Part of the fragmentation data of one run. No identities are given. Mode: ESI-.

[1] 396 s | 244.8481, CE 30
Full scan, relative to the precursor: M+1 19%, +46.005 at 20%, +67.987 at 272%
99.926	78
105.907	5
110.004	5
199.852	5
200.834	8
200.858	100
200.880	8
227.162	5

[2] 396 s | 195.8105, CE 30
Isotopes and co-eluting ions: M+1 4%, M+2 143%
128.010	11
160.842	83
195.810	100

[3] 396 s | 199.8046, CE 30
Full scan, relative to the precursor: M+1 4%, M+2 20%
99.926	7
162.839	48
164.836	42
199.805	100

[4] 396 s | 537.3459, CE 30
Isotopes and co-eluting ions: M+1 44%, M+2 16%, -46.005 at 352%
80.965	8
96.960	8
100.934	14
134.941	6
152.995	7
213.095	13
217.090	10
281.054	15
307.018	7
351.250	13
434.265	24
435.262	100

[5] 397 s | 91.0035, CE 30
44.998	100

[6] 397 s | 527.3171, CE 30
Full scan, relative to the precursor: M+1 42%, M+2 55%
433.262	100
434.261	4

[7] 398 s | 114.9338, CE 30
41.998	1
97.931	1
99.926	10
114.934	100

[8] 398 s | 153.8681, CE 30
82.034	1
153.868	100

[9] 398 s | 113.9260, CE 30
44.998	2
46.001	1
52.907	1
97.931	3
113.926	100

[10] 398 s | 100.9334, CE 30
99.925	1
100.933	100

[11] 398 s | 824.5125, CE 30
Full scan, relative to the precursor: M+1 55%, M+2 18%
116.928	1
279.232	1
496.272	2
824.511	100

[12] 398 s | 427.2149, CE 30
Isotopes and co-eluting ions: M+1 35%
100.933	100

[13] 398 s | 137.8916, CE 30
136.892	4
137.891	100
138.019	2

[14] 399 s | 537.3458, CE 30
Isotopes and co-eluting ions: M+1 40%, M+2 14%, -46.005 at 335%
80.965	8
152.995	4
213.095	9
217.090	7
255.232	5
281.052	10
351.252	10
433.261	5
434.264	25
435.262	100

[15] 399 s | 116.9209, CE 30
99.926	100

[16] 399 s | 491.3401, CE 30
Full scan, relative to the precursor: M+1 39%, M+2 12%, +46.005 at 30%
435.262	42
436.262	100

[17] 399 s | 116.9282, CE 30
99.926	2
116.928	100

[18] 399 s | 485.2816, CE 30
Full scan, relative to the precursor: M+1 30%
53.921	4
81.919	1
100.933	6
116.928	5
485.281	100

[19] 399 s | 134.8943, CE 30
134.867	3
134.894	100
134.922	1

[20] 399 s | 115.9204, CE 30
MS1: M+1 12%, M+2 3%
99.926	3
115.920	100

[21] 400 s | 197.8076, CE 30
160.842	24
162.839	69
197.808	100

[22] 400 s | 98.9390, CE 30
97.931	1
98.939	100

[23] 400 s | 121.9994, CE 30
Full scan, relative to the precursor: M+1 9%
41.998	100
58.614	6
85.501	6
121.999	63

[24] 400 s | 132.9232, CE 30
100.933	22
115.920	100
132.923	44

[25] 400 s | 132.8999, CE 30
100.933	23
115.920	100
132.900	29

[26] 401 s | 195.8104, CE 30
128.010	13
160.842	86
195.811	100

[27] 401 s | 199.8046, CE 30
99.925	10
162.839	56
164.836	49
199.804	100

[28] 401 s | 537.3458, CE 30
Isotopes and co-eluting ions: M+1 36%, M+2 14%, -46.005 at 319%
75.057	4
79.992	5
80.965	9
100.934	6
213.094	7
217.093	5
281.052	13
351.254	12
357.163	4
415.205	6
434.261	31
435.262	100

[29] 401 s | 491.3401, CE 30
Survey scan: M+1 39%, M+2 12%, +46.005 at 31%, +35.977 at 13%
164.071	7
426.300	23
435.262	39
436.263	100

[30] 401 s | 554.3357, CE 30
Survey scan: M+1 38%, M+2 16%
61.988	100
117.869	4
255.233	6
298.272	9
310.275	8
508.469	4

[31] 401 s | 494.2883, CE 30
164.071	6
426.300	21
434.264	9
435.262	99
436.262	100

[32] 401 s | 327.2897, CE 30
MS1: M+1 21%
281.284	14
327.289	100

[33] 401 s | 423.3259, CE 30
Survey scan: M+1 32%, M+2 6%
205.159	7
423.325	100

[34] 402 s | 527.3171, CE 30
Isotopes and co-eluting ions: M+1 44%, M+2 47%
100.933	34
101.934	12
246.968	4
247.971	6
403.175	10
433.262	100
434.263	4
491.206	5
509.218	9
527.320	7

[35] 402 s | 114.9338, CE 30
41.998	1
71.014	1
97.931	2
99.926	13
114.934	100

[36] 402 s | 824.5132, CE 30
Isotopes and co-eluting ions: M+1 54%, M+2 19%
96.942	2
100.933	4
116.928	7
128.010	3
184.007	2
255.233	4
279.234	6
281.247	2
383.333	2
388.190	3
496.274	16
497.273	4
824.512	100

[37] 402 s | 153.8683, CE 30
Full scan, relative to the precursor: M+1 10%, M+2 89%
42.634	1
62.980	1
74.799	1
100.421	1
153.868	100

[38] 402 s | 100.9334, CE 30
99.926	1
100.933	100

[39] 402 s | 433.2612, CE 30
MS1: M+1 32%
78.959	1
152.996	5
433.262	100

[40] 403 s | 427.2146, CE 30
91.055	12
100.933	100
147.045	12
164.071	74
165.075	12
278.248	6
290.248	5

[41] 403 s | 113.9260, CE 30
44.998	2
46.002	1
97.931	3
113.926	100

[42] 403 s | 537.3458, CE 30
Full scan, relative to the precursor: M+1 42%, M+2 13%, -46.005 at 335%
80.965	7
213.095	8
217.090	6
281.052	10
351.253	7
433.262	5
434.264	23
435.262	100
436.261	5

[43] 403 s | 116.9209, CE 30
99.926	100

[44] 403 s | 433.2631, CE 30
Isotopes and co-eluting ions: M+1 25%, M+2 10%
78.959	1
152.996	5
433.262	100

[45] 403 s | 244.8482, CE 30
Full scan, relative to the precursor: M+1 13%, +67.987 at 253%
54.825	4
94.727	5
99.926	78
143.315	5
154.701	5
176.279	4
180.989	6
200.858	100

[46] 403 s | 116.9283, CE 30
99.925	2
116.928	100

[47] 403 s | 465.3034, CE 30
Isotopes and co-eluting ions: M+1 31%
96.960	8
465.303	100

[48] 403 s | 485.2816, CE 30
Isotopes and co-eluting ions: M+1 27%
53.921	4
100.933	2
100.958	1
116.928	2
314.988	1
485.281	100

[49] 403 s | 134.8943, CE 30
134.866	3
134.894	100
134.922	1

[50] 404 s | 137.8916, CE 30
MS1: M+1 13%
136.891	5
137.891	100
138.019	3

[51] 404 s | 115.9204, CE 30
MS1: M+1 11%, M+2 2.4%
99.926	2
115.920	100

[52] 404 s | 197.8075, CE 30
160.842	25
162.839	71
197.808	100

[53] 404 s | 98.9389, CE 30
97.931	1
98.907	1
98.939	100

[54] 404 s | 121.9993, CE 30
41.998	100
122.000	54

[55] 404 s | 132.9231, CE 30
100.933	22
115.920	100
132.923	44

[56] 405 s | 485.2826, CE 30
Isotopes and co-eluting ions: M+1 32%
53.921	4
100.933	2
116.928	2
224.801	1
273.724	1
392.174	1
409.442	1
485.281	100

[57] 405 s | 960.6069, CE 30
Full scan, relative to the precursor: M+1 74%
116.928	100

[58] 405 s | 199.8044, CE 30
79.957	2
99.926	7
126.841	2
162.839	38
164.836	41
199.804	100

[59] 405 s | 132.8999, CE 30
100.933	23
115.920	100
132.900	26

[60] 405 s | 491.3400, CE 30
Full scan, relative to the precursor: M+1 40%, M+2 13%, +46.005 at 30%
433.261	100

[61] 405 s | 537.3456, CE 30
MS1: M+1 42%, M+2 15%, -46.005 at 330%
80.965	4
116.929	5
213.096	4
281.051	6
351.252	6
387.204	4
433.261	7
434.264	25
435.261	100
436.263	4

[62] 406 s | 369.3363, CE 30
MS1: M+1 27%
323.331	12
369.336	100

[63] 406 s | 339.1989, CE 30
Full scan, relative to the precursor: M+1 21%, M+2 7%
52.984	1
121.876	1
150.829	1
163.113	5
339.196	100

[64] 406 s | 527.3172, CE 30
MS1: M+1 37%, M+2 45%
433.262	100
434.261	4

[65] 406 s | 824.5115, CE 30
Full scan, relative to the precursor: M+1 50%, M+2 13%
382.331	1
496.273	2
824.511	100

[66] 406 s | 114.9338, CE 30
41.998	1
97.931	2
99.926	13
114.934	100

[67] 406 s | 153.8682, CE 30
153.018	1
153.868	100

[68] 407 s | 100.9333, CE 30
99.926	1
100.933	100

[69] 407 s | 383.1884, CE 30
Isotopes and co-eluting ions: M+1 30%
84.939	7
99.926	3
100.933	9
116.928	35
321.188	5
337.348	3
339.199	16
365.179	3
383.188	100

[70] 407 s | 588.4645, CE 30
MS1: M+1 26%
116.929	1
215.039	1
304.723	1
336.223	2
350.238	1
367.823	1
571.438	1
588.465	100

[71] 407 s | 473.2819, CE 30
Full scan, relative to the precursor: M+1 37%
55.071	1
75.008	2
87.045	3
97.117	1
113.024	1
174.142	1
248.074	1
352.019	1
352.074	1
405.262	2
473.281	100

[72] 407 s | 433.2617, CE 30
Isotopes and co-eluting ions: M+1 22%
78.959	1
152.996	4
433.262	100

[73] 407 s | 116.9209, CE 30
99.926	100

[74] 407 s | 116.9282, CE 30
99.926	2
116.928	100

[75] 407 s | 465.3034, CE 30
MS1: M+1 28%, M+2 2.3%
96.960	8
465.303	100

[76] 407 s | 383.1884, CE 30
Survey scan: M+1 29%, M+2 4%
84.939	20
85.939	11
99.925	9
100.933	27
101.934	12
116.928	100
117.928	45
322.189	19
337.345	6
340.201	55
366.183	10
383.188	11

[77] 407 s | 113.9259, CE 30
44.998	1
46.002	1
97.931	3
113.926	100

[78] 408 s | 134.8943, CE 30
117.918	1
134.894	100

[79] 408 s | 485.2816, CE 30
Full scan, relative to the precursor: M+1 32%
53.921	4
100.934	3
116.928	2
382.250	3
451.807	1
485.281	100

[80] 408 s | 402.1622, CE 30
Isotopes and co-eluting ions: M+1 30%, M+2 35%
99.926	6
103.912	21
118.899	8
119.907	10
124.007	21
135.902	9
366.186	55
402.164	100

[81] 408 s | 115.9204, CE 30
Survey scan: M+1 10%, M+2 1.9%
99.926	3
115.920	100

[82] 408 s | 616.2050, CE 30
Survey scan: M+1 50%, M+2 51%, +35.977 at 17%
304.264	2
342.299	2
343.304	3
350.236	29
364.251	5
570.490	4
616.205	100

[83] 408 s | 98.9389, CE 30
97.931	1
98.939	100

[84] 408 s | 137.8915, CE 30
136.892	5
137.011	1
137.891	100
137.919	1
138.019	1

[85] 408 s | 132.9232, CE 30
100.933	22
115.920	100
132.923	44

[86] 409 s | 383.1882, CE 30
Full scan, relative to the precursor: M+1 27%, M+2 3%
84.939	23
85.939	19
86.937	20
99.926	9
100.933	53
101.934	23
102.931	25
116.928	89
117.928	89
118.926	88
323.191	32
340.200	13
341.201	100
367.181	20

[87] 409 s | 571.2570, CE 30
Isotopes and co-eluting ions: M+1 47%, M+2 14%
100.933	10
116.928	100
126.949	11
154.944	12
170.939	9
182.939	5
184.954	19
197.926	4
198.934	13
212.949	5
256.939	12
509.257	9
553.246	5
571.253	21

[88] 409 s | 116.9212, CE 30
99.926	100

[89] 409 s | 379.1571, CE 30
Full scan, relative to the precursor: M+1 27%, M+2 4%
82.944	21
98.939	25
99.926	22
100.925	19
101.923	20
114.934	100
116.928	42
117.928	39
118.926	41
319.157	19
337.165	19
337.203	34
345.138	17
363.143	27

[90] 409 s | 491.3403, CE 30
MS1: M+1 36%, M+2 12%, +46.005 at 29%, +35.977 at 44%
434.264	21
435.261	100

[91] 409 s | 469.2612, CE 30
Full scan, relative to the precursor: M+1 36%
100.933	100
241.217	17

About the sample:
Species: Mus musculus
Instrument: Thermo Orbitrap Exploris 120
Material: ileal contents
Time: 8 weeks
Strain: C57BL/6J
Treatment: sodium fluoride (gavage)
Dose: 24 mg/kg
Extract: 80% methanol-water
Title: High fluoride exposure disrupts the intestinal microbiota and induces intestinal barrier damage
